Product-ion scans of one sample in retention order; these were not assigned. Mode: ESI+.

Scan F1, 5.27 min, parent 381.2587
strong (>30%): 328.7969 381.2579
medium (5-30%): 95.0836 165.0934 270.2320 297.1101 329.2085 366.0744 366.1772 379.2408

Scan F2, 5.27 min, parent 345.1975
strong (>30%): 199.1429 227.0575 227.2053 229.1161 230.1208 259.1007 282.2691 284.1917 328.1621 343.2375

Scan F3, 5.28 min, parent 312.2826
strong (>30%): 132.0658 149.0546 208.0252 227.1085 231.2181 235.1691 241.1862 248.1722 295.2180 309.7166

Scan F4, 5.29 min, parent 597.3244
strong (>30%): 595.3527 597.3221
medium (5-30%): 191.0425 226.9494 247.1197 306.2028 323.3234 452.2278 524.2305 572.2748

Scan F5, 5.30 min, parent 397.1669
strong (>30%): 163.0411 169.0835 308.2646 343.3356 350.1696 351.1573 378.1794 395.2483 395.2744 397.1649

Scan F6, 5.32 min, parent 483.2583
strong (>30%): 123.1195 259.1039 483.2543
medium (5-30%): 121.0326 135.0791 149.0646 170.9390 209.1520 257.1533 446.0402

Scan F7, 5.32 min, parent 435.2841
strong (>30%): 121.0348 128.9531 227.1325 265.1877 268.3181 287.1958 381.2006 395.7812 415.2989 428.0005

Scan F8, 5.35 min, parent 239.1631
strong (>30%): 95.0875 125.1329 136.9220 206.1549 221.1257 237.0959 237.1510 239.1646
medium (5-30%): 221.2026 223.2085

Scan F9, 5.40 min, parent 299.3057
strong (>30%): 268.2600 299.3050
medium (5-30%): 117.0587 143.0821 184.0785 238.1266 257.2568 269.2659 280.2729 282.2753

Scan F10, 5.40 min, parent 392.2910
strong (>30%): 181.0210 185.1169 196.1321 257.0287 257.1181 295.1561 322.0434 351.7767 374.2841 377.2239

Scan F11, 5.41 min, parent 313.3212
strong (>30%): 268.2621 313.3200
medium (5-30%): 95.0855 109.1104 142.9512 184.0354 227.0634 250.9326 269.2643 311.1350

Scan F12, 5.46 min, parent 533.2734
strong (>30%): 136.0824 275.1266 311.1295 323.0871 335.1826 356.2027 420.2004 493.5152 531.2784 531.3478

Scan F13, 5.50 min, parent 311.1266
strong (>30%): 311.1262
medium (5-30%): 142.9384
weak (<5%): 111.0776 202.1282 237.0773 265.2200 268.2690 298.2346 309.2061 309.2962

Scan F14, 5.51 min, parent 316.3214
strong (>30%): 316.3219
medium (5-30%): 106.0880 121.1026 123.0554 211.2092 239.1954 284.2419 285.9153 301.2210 314.1226

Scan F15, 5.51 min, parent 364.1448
strong (>30%): 123.1172 175.1356 269.0650 303.1907 305.1015 323.1146 324.1183 341.1270 345.3113 360.1389

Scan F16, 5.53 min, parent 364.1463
strong (>30%): 107.0866 154.9316 156.9389 215.0999 279.1410 305.1115 323.1112 341.1394 346.1402 359.1499

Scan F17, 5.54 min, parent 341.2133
strong (>30%): 107.0557 184.1027 189.0532 220.1469 221.0988 226.0746 308.2845 308.3110 339.2431
medium (5-30%): 303.1871

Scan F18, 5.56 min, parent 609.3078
strong (>30%): 122.1056 169.1326 311.1163 337.1002 343.1270 390.1942 429.3641 602.8097 606.3674 607.3492

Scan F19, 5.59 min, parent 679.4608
strong (>30%): 679.4576
medium (5-30%): 109.0999 177.1298 221.9667 311.1267 345.0671 357.1197 367.1067 383.3365 526.3923

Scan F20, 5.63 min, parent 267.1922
strong (>30%): 244.9751 251.1945 265.1793 265.2600 267.1917
medium (5-30%): 131.0887 182.9543 209.1204 225.0437 229.1979

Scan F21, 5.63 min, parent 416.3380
strong (>30%): 414.2710 416.3357
medium (5-30%): 119.0809 217.1160 227.9771 268.2237 272.1855 284.1414 303.1320 377.1546

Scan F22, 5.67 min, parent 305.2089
strong (>30%): 305.2094
medium (5-30%): 105.0675 137.1386 201.1306 220.0702 239.0396 265.1617 270.2154 277.1362 285.2931

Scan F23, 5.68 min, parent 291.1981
strong (>30%): 289.1756
medium (5-30%): 140.9167 156.1372 163.0817 198.8956 223.1277 234.1963 249.2234 265.7259 275.1947

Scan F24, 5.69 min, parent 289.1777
strong (>30%): 289.1786
medium (5-30%): 107.0907 148.1252 220.9331 256.2028 270.1466 270.2873 273.2172 287.1516 287.2191

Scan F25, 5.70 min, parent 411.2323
strong (>30%): 411.2335
medium (5-30%): 158.0829 245.1243 259.1677 299.1597 315.2221 337.6795 369.2070 386.6911 402.9720

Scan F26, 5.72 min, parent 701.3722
strong (>30%): 169.1067 247.1353 283.1691 347.1000 382.3359 539.3226 667.4121 699.0978 699.3566 701.3811

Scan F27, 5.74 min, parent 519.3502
strong (>30%): 519.3512
medium (5-30%): 125.0950 213.0674 275.1280 397.2317 435.1741 503.3308 517.2001 517.2802 517.3655

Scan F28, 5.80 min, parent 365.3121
strong (>30%): 283.2270
medium (5-30%): 107.1464 226.7396 284.2238 285.2393 306.2829 315.0457 335.1500 347.2632 363.2188

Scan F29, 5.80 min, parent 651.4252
strong (>30%): 163.0817 177.0875 318.2011 340.2374 385.1572 490.3812 564.5451 628.0139 649.3383 649.3865

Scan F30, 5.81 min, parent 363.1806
strong (>30%): 283.2243
medium (5-30%): 189.0287 214.0330 284.2292 285.2461 316.1913 323.1660 344.7200 361.2306 363.1796

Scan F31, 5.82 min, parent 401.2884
strong (>30%): 401.2857
medium (5-30%): 231.1756 231.2119 268.1453 280.1363 281.2480 293.2240 338.2579 359.2293 399.2613

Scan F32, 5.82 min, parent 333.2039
strong (>30%): 195.1245 202.1339 214.9220 239.1782 271.1977 272.2049 283.1524 331.2200 333.2032
medium (5-30%): 219.1677

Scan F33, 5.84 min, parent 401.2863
strong (>30%): 401.2850
medium (5-30%): 105.1145 281.2551 282.2756 283.2730 287.1552 292.8185 328.1655 347.2299 399.1538

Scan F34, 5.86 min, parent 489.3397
strong (>30%): 489.3371
medium (5-30%): 109.0667 184.1082 204.1763 235.1323 325.1259 355.1480 379.2599 454.7791 479.7383

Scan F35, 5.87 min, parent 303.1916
strong (>30%): 115.0711 152.1147 189.1244 229.1013 263.0044 264.1450 287.2091 301.1624 301.2220 303.1932

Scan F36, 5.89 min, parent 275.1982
strong (>30%): 172.9746 257.2130 275.2019
medium (5-30%): 95.0797 112.9904 221.1551 245.1929 273.1284 273.1919 273.2271

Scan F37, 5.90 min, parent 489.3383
strong (>30%): 489.3386
medium (5-30%): 141.8894 175.9873 201.1474 325.2263 355.1533 361.1782 405.7896 441.3318 487.3030

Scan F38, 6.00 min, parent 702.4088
strong (>30%): 345.6891 385.2217 414.1400 495.2684 548.7823 607.9966 641.3368 649.4012 700.4366 702.4048

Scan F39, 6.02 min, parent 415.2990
strong (>30%): 243.1436 293.2002 315.6573 355.2591 367.1414 382.1649 400.2881 405.7098 412.2787 412.3838

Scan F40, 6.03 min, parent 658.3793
strong (>30%): 158.9577 215.0677 296.2035 317.2151 320.2495 328.0395 331.2302 637.3644 656.8676 658.3766

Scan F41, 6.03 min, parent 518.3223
strong (>30%): 217.1277 335.1137 349.2281 351.1910 353.2005 409.1930 480.4538 497.5651 515.6172 515.8297

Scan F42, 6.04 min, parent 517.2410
strong (>30%): 517.2421
medium (5-30%): 151.1441 227.1953 267.1683 349.2390 357.2402 399.2664 490.2532 491.2894 515.3555

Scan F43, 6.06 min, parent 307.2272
strong (>30%): 179.0608 225.0431 239.1196 286.0196 291.2267 291.2811 305.1345 305.1685 305.2115 307.2227

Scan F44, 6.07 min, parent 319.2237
strong (>30%): 301.2088 319.2242
medium (5-30%): 131.0043 191.0176 273.1776 299.1923 300.2003 302.2095 304.1617 317.2094

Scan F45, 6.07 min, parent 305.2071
strong (>30%): 110.9748 135.1183 151.0998 181.1120 230.9788 261.1130 305.2103
medium (5-30%): 207.1418 287.1955 302.3145

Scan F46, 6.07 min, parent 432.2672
strong (>30%): 432.2676
medium (5-30%): 188.1130 234.1323 282.2743 317.2006 326.2033 349.2910 378.2449 387.1614 429.2651

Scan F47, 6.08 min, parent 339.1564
strong (>30%): 105.0716 142.9361 304.2207 323.2025 327.1746 337.1412 337.1931 337.2270 337.2555 339.1531

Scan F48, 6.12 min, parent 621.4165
strong (>30%): 621.4177
medium (5-30%): 193.0504 293.1728 302.7022 377.2139 399.1747 585.8281 596.9941 599.3696 619.4117

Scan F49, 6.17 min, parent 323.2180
strong (>30%): 323.2213
medium (5-30%): 166.0972 181.0880 265.2589 280.2395 281.2967 285.2833 306.2098 307.1508 321.2417

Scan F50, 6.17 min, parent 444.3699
strong (>30%): 444.3689
medium (5-30%): 161.1381 184.0650 238.8919 271.2470 412.2421 413.3137 427.3664 441.2276 442.3069

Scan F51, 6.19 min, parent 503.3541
strong (>30%): 503.3596
medium (5-30%): 126.9068 143.1035 273.7209 307.1822 406.0063 443.2007 477.2394 487.3095 501.2812

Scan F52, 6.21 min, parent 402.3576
strong (>30%): 283.2633 400.3405 402.3573
medium (5-30%): 75.9482 151.0963 187.8753 284.2634 319.2827 320.2881 321.2902

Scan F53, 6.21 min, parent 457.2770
strong (>30%): 178.8130 224.0679 253.1693 272.2801 308.2920 319.0924 375.2159 418.3171 455.3147 457.2795

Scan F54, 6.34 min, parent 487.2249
strong (>30%): 487.2310
medium (5-30%): 144.9379 353.1741 365.1418 367.2896 407.3448 408.3385 421.2190 421.2437 485.2780

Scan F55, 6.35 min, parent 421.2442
strong (>30%): 200.9385 209.0251 245.1554 287.1987 321.1401 339.1604 341.2702 392.2803 394.4554 419.1726

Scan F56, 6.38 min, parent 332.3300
strong (>30%): 332.3307
medium (5-30%): 91.0568 107.0844 117.0542 120.0338 123.1192 191.8738 240.2639 287.2019 315.2783

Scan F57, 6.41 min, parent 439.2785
strong (>30%): 132.9889 145.0935 176.1166 307.1120 334.2029 371.1555 373.7486 377.2775 437.3225 439.2736

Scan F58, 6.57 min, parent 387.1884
strong (>30%): 218.1287 259.0363 328.2122 336.7293 375.2355 385.2904 385.3741 387.1887
medium (5-30%): 385.1888 385.2318

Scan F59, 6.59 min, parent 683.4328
strong (>30%): 683.4307
medium (5-30%): 419.2392 597.3179 605.4246 606.4225 611.3347
weak (<5%): 156.0775 161.1330 310.2946 598.3217

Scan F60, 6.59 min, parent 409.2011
strong (>30%): 409.2015
medium (5-30%): 140.0816 177.1193 239.1965 243.1124 311.2595 339.1479 358.2366 359.2518 394.2146

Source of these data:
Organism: Homo sapiens
MS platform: maXis
Preparation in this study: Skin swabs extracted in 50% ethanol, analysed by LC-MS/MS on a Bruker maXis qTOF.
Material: facial skin swab
Time: day 5
Study: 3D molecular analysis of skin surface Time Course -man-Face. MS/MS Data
